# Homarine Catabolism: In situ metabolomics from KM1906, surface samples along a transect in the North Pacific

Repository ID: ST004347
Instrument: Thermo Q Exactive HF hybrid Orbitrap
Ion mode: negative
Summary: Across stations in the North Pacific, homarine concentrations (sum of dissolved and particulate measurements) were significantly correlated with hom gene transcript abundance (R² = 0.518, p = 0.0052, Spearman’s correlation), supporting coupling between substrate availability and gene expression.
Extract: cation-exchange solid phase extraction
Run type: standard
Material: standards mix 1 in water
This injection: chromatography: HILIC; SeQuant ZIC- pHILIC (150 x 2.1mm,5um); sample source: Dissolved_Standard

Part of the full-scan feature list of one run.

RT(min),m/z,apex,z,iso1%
2.93,91.029,2.3e5,-,-
2.93,145.051,1.9e5,-,-
2.93,82.040,1.9e5,-,-
2.93,82.029,1.6e5,-,-
2.93,65.013,1.3e5,-,-
2.93,92.024,1.2e5,-,-
2.93,123.055,1.2e5,-,-
2.93,65.997,1.1e5,-,-
2.93,184.937,5.4e4,-,-
2.93,299.259,5.3e4,-,-
2.94,127.050,7.7e4,-,-
2.94,283.630,6.2e4,-,-
2.96,249.977,9.8e4,-,-
2.98,103.998,5.5e4,-,-
2.99,132.056,2.7e5,-,-
2.99,96.976,2.7e5,-,-
2.99,105.045,1.3e5,-,-
2.99,134.035,1.1e5,-,-
2.99,136.051,9.6e4,-,-
2.99,157.050,8.5e4,-,-
3.02,139.937,1.6e5,-,-
3.04,61.017,8.7e4,-,-
3.04,201.149,8.0e4,-,-
3.04,111.019,6.5e4,-,-
3.04,217.144,5.4e4,-,-
3.04,113.060,5.4e4,-,-
3.05,297.153,1.2e5,-,-
3.05,128.034,7.5e4,-,-
3.07,132.029,6.9e4,-,-
3.07,116.079,5.3e4,-,-
3.08,369.301,7.1e4,-,-
3.08,141.091,5.3e4,-,-
3.11,316.152,7.0e4,-,-
3.11,170.996,7.0e4,-,-
3.13,145.086,7.7e4,-,-
3.13,141.937,5.9e4,-,-
3.15,118.926,5.4e4,-,-
3.18,96.976,2.5e5,-,-
3.19,285.271,9.1e4,-,-
3.19,100.003,6.8e4,-,-
3.19,158.016,6.7e4,-,-
3.21,84.008,1.3e5,-,-
3.21,162.959,6.7e4,-,-
3.22,145.050,1.0e5,-,-
3.22,227.110,9.1e4,-,-
3.22,65.013,8.7e4,-,-
3.22,111.936,6.7e4,-,-
3.22,127.896,6.2e4,-,-
3.22,105.045,5.7e4,-,-
3.22,206.046,5.4e4,-,-
3.24,96.976,2.5e5,-,-
3.24,248.080,1.3e5,-,-
3.24,198.954,9.0e4,-,-
3.24,143.034,7.2e4,-,-
3.24,63.961,6.2e4,-,-
3.24,93.020,5.9e4,-,-
3.24,215.128,5.4e4,-,-
3.25,164.035,6.9e4,-,-
3.25,93.017,5.4e4,-,-
3.27,78.918,6.1e4,-,-
3.28,132.056,8.9e4,-,-
3.28,265.157,6.5e4,-,-
3.30,134.894,6.0e4,-,-
3.33,135.035,8.6e4,-,-
3.33,232.924,6.1e4,-,-
3.33,113.060,5.6e4,-,-
3.33,88.039,5.3e4,-,-
3.35,111.019,6.1e4,-,-
3.39,77.968,1.0e5,-,-
3.39,148.112,9.9e4,-,-
3.39,227.106,9.1e4,-,-
3.39,130.930,6.6e4,-,-
3.41,107.035,4.3e5,-,-
3.41,82.040,3.6e5,-,-
3.41,91.029,3.5e5,-,-
3.41,132.056,3.2e5,-,-
3.41,145.051,2.1e5,-,-
3.41,105.045,1.4e5,-,-
3.41,211.278,1.3e5,-,-
3.41,121.051,1.2e5,-,-
3.41,118.040,1.0e5,-,-
3.41,107.024,1.0e5,-,-
3.41,147.066,9.0e4,-,-
3.41,189.077,5.6e4,-,-
3.42,339.200,1.8e5,-,-
3.44,146.965,7.0e4,-,-
3.45,217.144,5.5e4,-,-
3.47,112.998,7.6e4,-,-
3.47,215.165,6.7e4,-,-
3.49,92.024,1.4e5,-,-
3.49,123.055,1.1e5,-,-
3.49,136.051,1.0e5,-,-
3.49,120.056,1.0e5,-,-
3.49,148.051,8.1e4,-,-
3.49,111.936,7.1e4,-,-
3.49,72.008,6.4e4,-,-
3.52,130.991,8.9e4,-,-
3.52,100.039,7.5e4,-,-
3.52,162.959,6.7e4,-,-
3.53,110.975,7.1e4,-,-
3.53,238.128,6.8e4,-,-
3.55,95.024,6.5e4,-,-
3.55,150.066,6.0e4,-,-
3.55,128.034,5.7e4,-,-
3.56,473.283,3.0e5,-,-
3.56,258.921,1.0e5,-,-
3.56,226.181,6.1e4,-,-
3.58,188.056,1.1e5,-,-
3.58,61.017,1.0e5,-,-
3.58,110.957,8.8e4,-,-
3.58,297.244,6.9e4,-,-
3.58,144.110,6.0e4,-,-
3.61,199.007,8.8e4,-,-
3.61,122.071,6.2e4,-,-
3.62,175.061,6.7e4,-,-
3.62,173.957,6.5e4,-,-
3.62,159.066,5.4e4,-,-
3.64,129.091,4.3e5,-,-
3.64,107.035,2.6e5,-,-
3.64,109.040,2.4e5,-,-
3.64,68.013,1.3e5,-,-
3.64,65.013,1.1e5,-,-
3.64,134.035,8.7e4,-,-
3.64,80.916,5.6e4,-,-
3.66,201.088,1.2e5,-,-
3.66,184.937,7.7e4,-,-
3.66,151.039,5.5e4,-,-
3.67,116.933,4.8e5,-,-
3.67,235.953,1.3e5,-,-
3.67,168.050,9.8e4,-,-
3.67,122.967,9.7e4,-,-
3.67,232.924,5.6e4,-,-
3.69,65.997,9.6e4,-,-
3.69,82.029,9.4e4,-,-
3.69,292.192,8.7e4,-,-
3.69,120.056,8.7e4,-,-
3.69,336.899,6.5e4,-,-
3.69,111.055,6.2e4,-,-
3.70,87.008,2.0e5,-,-
3.70,154.947,1.8e5,-,-
3.70,103.998,5.9e4,-,-
3.72,105.045,1.1e5,-,-
3.72,130.040,7.3e4,-,-
3.72,95.024,6.3e4,-,-
3.72,136.051,5.8e4,-,-
3.73,96.976,2.5e5,-,-
3.76,227.108,8.2e4,-,-
3.78,212.017,1.2e5,-,-
3.79,61.115,1.5e5,-,-
3.81,99.008,5.6e4,-,-
3.82,201.113,8.0e4,-,-
3.82,253.217,6.7e4,-,-
3.84,151.039,6.0e4,-,-
3.85,143.034,7.0e4,-,-
3.87,134.035,6.8e4,-,-
3.88,226.181,6.9e4,-,-
3.88,285.271,6.5e4,-,-
3.90,212.015,8.1e4,-,-
3.92,96.976,2.3e5,-,-
3.93,109.040,2.8e5,-,-
3.93,145.051,1.4e5,-,-
3.93,132.056,1.4e5,-,-
3.93,135.035,6.9e4,-,-
3.95,265.158,7.2e4,-,-
3.96,489.278,5.4e4,-,-
3.98,199.007,6.9e4,-,-
3.99,141.000,2.3e5,-,-
3.99,99.044,6.4e4,-,-
3.99,299.259,5.7e4,-,-
4.01,157.011,9.9e4,-,-
4.01,145.086,8.5e4,-,-
4.01,74.990,6.0e4,-,-
4.01,138.940,6.0e4,-,-
4.02,131.053,3.1e5,-,-
4.02,212.835,6.0e4,-,-
4.04,96.976,2.0e5,-,-
4.07,241.996,6.5e4,-,-
4.07,215.165,6.4e4,-,-
4.08,61.001,2.7e5,-,-
4.08,189.033,1.0e5,-,-
4.10,175.097,6.3e4,-,-
4.13,116.933,4.8e5,-,-
4.13,96.976,2.0e5,-,-
4.13,80.916,7.2e4,-,-
4.13,127.896,5.8e4,-,-
4.14,107.035,2.7e5,-,-
4.14,132.055,2.0e5,-,-
4.14,107.043,8.2e4,-,-
4.14,118.040,7.8e4,-,-
4.14,152.032,7.2e4,-,-
4.14,175.061,5.3e4,-,-
4.17,201.149,5.4e4,-,-
4.17,206.046,5.3e4,-,-
4.19,227.103,8.3e4,-,-
4.19,226.181,6.5e4,-,-
4.20,316.152,1.5e5,-,-
4.22,271.228,7.0e4,-,-
4.22,164.035,5.9e4,-,-
4.23,217.108,6.7e4,-,-
4.23,257.240,5.9e4,-,-
4.23,304.017,5.6e4,-,-
4.25,74.024,4.4e5,-,-
4.25,285.271,6.1e4,-,-
4.28,188.905,1.0e5,-,-
4.28,61.036,5.5e4,-,-
4.29,337.331,8.1e4,-,-
4.29,122.071,5.5e4,-,-
4.31,316.739,1.5e5,-,-
4.31,65.997,1.2e5,-,-
4.31,82.029,9.9e4,-,-
4.31,318.737,7.3e4,-,-
4.31,298.133,6.9e4,-,-
4.31,163.061,5.3e4,-,-
4.32,96.976,2.3e5,-,-
4.32,105.045,1.1e5,-,-
4.32,120.056,1.0e5,-,-
4.32,136.051,5.8e4,-,-
4.32,102.063,5.7e4,-,-
4.34,217.836,2.7e5,-,-
4.35,61.017,7.2e4,-,-
4.37,146.965,6.8e4,-,-
4.37,100.039,6.5e4,-,-
4.37,203.129,5.3e4,-,-
4.38,265.157,6.2e4,-,-
4.40,93.017,6.7e4,-,-
4.41,226.181,6.9e4,-,-
4.41,63.961,5.6e4,-,-
4.45,199.007,5.3e4,-,-
4.46,293.144,6.9e4,-,-
4.46,297.244,6.5e4,-,-
4.48,230.140,4.2e5,-,-
4.48,376.123,1.9e5,-,-
4.48,221.154,8.8e4,-,-
4.48,171.027,6.8e4,-,-
4.48,299.259,6.1e4,-,-
4.49,248.150,1.3e5,-,-
4.49,99.008,6.3e4,-,-
4.51,227.102,6.9e4,-,-
4.51,170.027,5.7e4,-,-
4.52,127.037,5.6e4,-,-
4.54,96.976,1.9e5,-,-
4.54,144.975,1.0e5,-,-
4.54,111.936,6.8e4,-,-
4.55,215.165,6.6e4,-,-
4.55,127.896,6.2e4,-,-
4.57,186.150,3.8e5,-,-
4.57,132.056,1.5e5,-,-
4.57,171.066,1.4e5,-,-
4.57,120.056,9.5e4,-,-
4.57,127.075,8.1e4,-,-
4.57,130.040,7.9e4,-,-
4.58,109.040,3.3e5,-,-
4.58,160.097,2.2e5,-,-
4.58,91.029,2.0e5,-,-
4.58,61.001,2.0e5,-,-
4.58,145.051,1.3e5,-,-
4.58,65.013,1.2e5,-,-
4.58,136.051,7.9e4,-,-
4.58,212.134,7.6e4,-,-
4.58,226.181,6.2e4,-,-
4.58,175.061,5.5e4,-,-
4.58,61.027,5.5e4,-,-
4.58,189.113,5.3e4,-,-
4.62,135.043,1.4e5,-,-
4.62,93.017,5.5e4,-,-
4.63,204.087,1.2e5,-,-
4.63,231.143,6.9e4,-,-
4.63,523.287,6.8e4,-,-
4.63,144.110,5.6e4,-,-
4.64,292.141,4.2e5,-,-
4.64,88.047,1.9e5,-,-
4.66,113.060,5.7e4,-,-
4.67,122.969,1.2e5,-,-
4.67,285.271,6.6e4,-,-
4.67,61.036,5.3e4,-,-
4.69,264.109,2.3e5,-,-
4.71,127.037,7.1e4,-,-
4.72,227.098,8.4e4,-,-
4.72,80.916,6.8e4,-,-
4.72,170.996,6.4e4,-,-
4.72,93.000,5.4e4,-,-
4.74,212.132,1.3e5,-,-
4.75,135.043,2.1e5,-,-
4.75,120.056,1.7e5,-,-
4.75,121.051,1.5e5,-,-
4.75,112.998,6.7e4,-,-
4.75,283.630,6.2e4,-,-
4.77,125.899,1.5e5,-,-
4.77,211.912,6.9e4,-,-
4.78,61.115,1.5e5,-,-
4.78,211.278,1.2e5,-,-
4.78,125.035,1.2e5,-,-
4.78,164.035,6.1e4,-,-
4.80,253.217,7.3e4,-,-
4.80,132.029,6.4e4,-,-
4.81,122.071,5.5e4,-,-
4.83,61.017,1.1e5,-,-
4.83,214.833,7.7e4,-,-
4.83,226.181,6.1e4,-,-
4.84,214.080,4.5e5,-,-
4.84,189.077,9.6e4,-,-
4.84,233.972,8.2e4,-,-
4.86,96.976,2.1e5,-,-
4.87,197.042,3.1e5,-,-
4.87,105.045,1.3e5,-,-
4.87,130.040,9.4e4,-,-
4.87,157.011,8.2e4,-,-
4.87,96.056,5.7e4,-,-
4.89,113.054,1.8e5,-,-
4.90,89.023,3.6e5,-,-
4.90,147.044,1.6e5,-,-
4.90,474.286,1.1e5,-,-
4.90,227.097,8.2e4,-,-
4.90,100.003,7.4e4,-,-
4.90,201.149,7.3e4,-,-
4.90,143.034,6.7e4,-,-
4.92,312.172,7.8e4,-,-
4.92,128.034,7.4e4,-,-
4.94,65.013,4.4e5,-,-
4.94,91.029,4.2e5,-,-
4.94,82.040,3.6e5,-,-
4.94,92.024,2.7e5,-,-
4.94,68.013,2.6e5,-,-
4.94,121.028,2.4e5,-,-
4.94,82.029,2.3e5,-,-
4.94,145.051,1.9e5,-,-
4.94,86.024,1.8e5,-,-
4.94,136.051,1.5e5,-,-
4.94,123.055,1.5e5,-,-
4.94,65.997,1.4e5,-,-
4.94,81.045,1.4e5,-,-
4.94,111.055,1.3e5,-,-
4.94,148.051,1.2e5,-,-
4.94,95.024,1.2e5,-,-
4.94,107.024,1.1e5,-,-
4.94,157.050,8.8e4,-,-
4.94,138.066,8.2e4,-,-
4.94,111.019,6.9e4,-,-
4.94,137.035,6.4e4,-,-
4.97,138.940,6.0e4,-,-
4.98,326.188,9.2e4,-,-
4.98,88.039,7.8e4,-,-
4.98,99.925,7.4e4,-,-
5.00,72.008,6.1e4,-,-
5.00,111.936,5.8e4,-,-
5.01,96.976,1.9e5,-,-
5.01,113.048,6.3e4,-,-
5.06,199.007,5.8e4,-,-
5.06,228.205,5.7e4,-,-
5.09,61.017,7.8e4,-,-
5.11,214.080,4.0e5,-,-
5.11,96.976,1.8e5,-,-
5.11,212.017,1.2e5,-,-
5.11,205.867,8.5e4,-,-
5.11,257.239,6.9e4,-,-
5.12,159.011,5.7e4,-,-
5.14,226.181,5.7e4,-,-
5.17,157.011,8.9e4,-,-
5.20,215.082,5.4e4,-,-
5.23,136.051,8.4e4,-,-
5.23,110.035,7.8e4,-,-
5.23,93.017,5.9e4,-,-
5.23,99.019,5.7e4,-,-
5.24,144.110,7.1e4,-,-
5.24,78.966,6.6e4,-,-
5.27,145.051,1.5e5,-,-
5.27,61.115,1.1e5,-,-
5.27,130.040,1.0e5,-,-
5.27,125.035,6.3e4,-,-
5.27,151.039,5.8e4,-,-
5.29,109.040,2.8e5,-,-
5.29,91.029,2.2e5,-,-
5.29,132.056,2.0e5,-,-
5.29,120.056,1.8e5,-,-
5.29,118.040,1.1e5,-,-
5.29,272.884,9.5e4,-,-
5.29,102.063,7.2e4,-,-
5.29,133.051,7.0e4,-,-
5.29,63.961,5.7e4,-,-
5.32,123.901,3.5e5,-,-
5.32,96.976,2.0e5,-,-
5.32,217.108,7.5e4,-,-
5.33,212.016,1.0e5,-,-
5.33,227.092,8.8e4,-,-
5.36,61.001,2.6e5,-,-
5.36,128.034,5.7e4,-,-
5.39,292.192,7.3e4,-,-
5.39,282.252,7.3e4,-,-
5.41,82.040,3.6e5,-,-
5.41,91.029,3.0e5,-,-
5.41,132.056,2.8e5,-,-
5.41,92.024,2.1e5,-,-
5.41,96.976,2.0e5,-,-
5.41,82.029,1.6e5,-,-
5.41,163.061,1.1e5,-,-
5.41,175.061,9.5e4,-,-
5.41,161.082,6.3e4,-,-
5.41,132.029,6.2e4,-,-
5.41,229.181,6.0e4,-,-
5.41,72.008,5.7e4,-,-
